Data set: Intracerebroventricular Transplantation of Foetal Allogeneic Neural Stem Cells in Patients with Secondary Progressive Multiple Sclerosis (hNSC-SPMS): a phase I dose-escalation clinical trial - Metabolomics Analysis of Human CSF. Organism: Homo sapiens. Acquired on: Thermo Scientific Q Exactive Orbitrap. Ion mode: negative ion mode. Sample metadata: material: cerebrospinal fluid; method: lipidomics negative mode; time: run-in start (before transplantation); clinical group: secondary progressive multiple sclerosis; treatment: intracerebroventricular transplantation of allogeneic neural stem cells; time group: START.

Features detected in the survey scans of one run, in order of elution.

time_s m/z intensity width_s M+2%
97 155.0703 8.7e3 7 -
97 169.0161 8.5e3 3 -
98 271.1664 9.0e3 3 -
98 270.1544 8.8e3 6 -
98 129.0909 7.8e3 2 -
98 230.1300 6.9e3 4 -
98 160.0969 1.1e4 6 -
98 251.1514 9.0e3 2 -
99 307.1917 6.8e4 4 -
99 222.6782 4.5e4 4 -
99 184.0095 1.1e4 8 -
99 298.1772 8.3e3 4 -
99 223.3763 7.0e4 4 -
99 239.4460 3.9e4 5 -
99 344.9990 8.7e3 2 -
99 222.6835 2.3e4 11 -
99 345.0686 1.1e4 2 -
99 186.1574 9.4e3 10 -
100 256.8658 9.0e3 7 -
100 261.1455 9.0e3 5 -
100 183.1131 7.0e4 55 -
100 351.0162 1.3e4 9 -
100 235.1091 1.1e4 8 -
100 201.3227 1.0e4 3 -
100 523.0811 1.0e4 9 -
100 245.1294 9.1e3 8 -
101 270.2154 2.3e4 39 -
101 164.0707 2.1e4 44 -
101 296.5097 1.7e4 5 -
101 237.9927 1.4e4 10 -
101 252.1605 1.0e4 7 -
101 466.1114 1.0e4 4 -
101 158.1257 9.9e3 10 -
101 254.2203 8.6e3 2 -
101 303.0746 8.4e3 3 -
101 135.0471 6.2e4 5 -
101 332.0521 5.8e4 5 -
101 159.9460 5.2e4 5 -
101 313.6584 3.8e4 2 -
101 173.0243 3.0e4 4 -
101 312.4971 2.0e4 4 -
101 136.0504 1.4e4 12 -
101 241.0026 1.2e4 4 -
101 169.0609 1.2e4 17 -
101 173.0923 1.1e4 12 -
101 149.0597 1.1e4 4 -
101 158.8589 1.1e4 3 -
101 200.0823 9.5e3 6 -
101 185.0812 9.4e3 10 -
101 184.1084 9.2e3 7 -
101 237.1437 8.7e3 6 -
101 295.1664 8.1e3 9 -
101 159.1016 7.9e3 3 -
102 316.0571 6.5e4 18 -
102 395.0689 6.2e4 4 41
102 301.0408 5.2e4 5 -
102 297.5825 3.5e4 4 -
102 333.0492 3.2e4 5 -
102 185.0925 1.8e4 28 -
102 281.0162 1.3e4 2 -
102 238.6770 1.3e4 5 -
102 222.9357 9.2e3 5 -
102 201.0614 3.3e4 45 -
102 238.8917 1.4e4 24 -
102 243.1351 1.2e4 9 -
102 389.3095 1.1e4 2 -
102 198.0765 8.6e3 9 -
102 251.1402 1.8e4 38 -
102 226.1195 1.5e4 26 -
102 179.0560 1.1e4 7 -
103 313.1767 1.7e4 19 -
103 187.0869 1.6e4 29 -
103 129.0908 8.8e3 2 -
103 226.1559 8.6e3 4 -
103 238.1446 9.8e3 25 -
103 234.1582 1.5e4 4 -
103 353.2003 1.3e4 5 -
103 299.0080 1.1e4 16 -
103 289.1670 1.1e4 3 -
103 279.1638 1.0e4 5 -
103 167.1180 9.7e3 2 -
104 459.2029 9.4e4 4 -
104 237.0437 1.8e4 10 -
104 449.1737 1.2e4 4 -
104 248.0795 1.1e4 4 -
104 182.1008 8.4e3 6 -
104 213.1240 1.6e4 38 -
104 244.1555 1.4e4 21 -
104 231.1247 1.3e4 16 -
104 222.1135 1.0e4 3 -
104 268.1667 1.0e4 3 -
104 294.1460 9.2e3 4 -
104 285.0268 7.8e3 3 -
105 313.1651 1.6e4 4 -
105 219.1248 1.3e4 10 -
105 395.2442 3.0e4 4 -
105 329.0735 1.5e4 4 -
105 498.0936 1.5e4 27 -
105 206.9963 8.9e3 4 -
106 137.0709 8.8e4 43 -
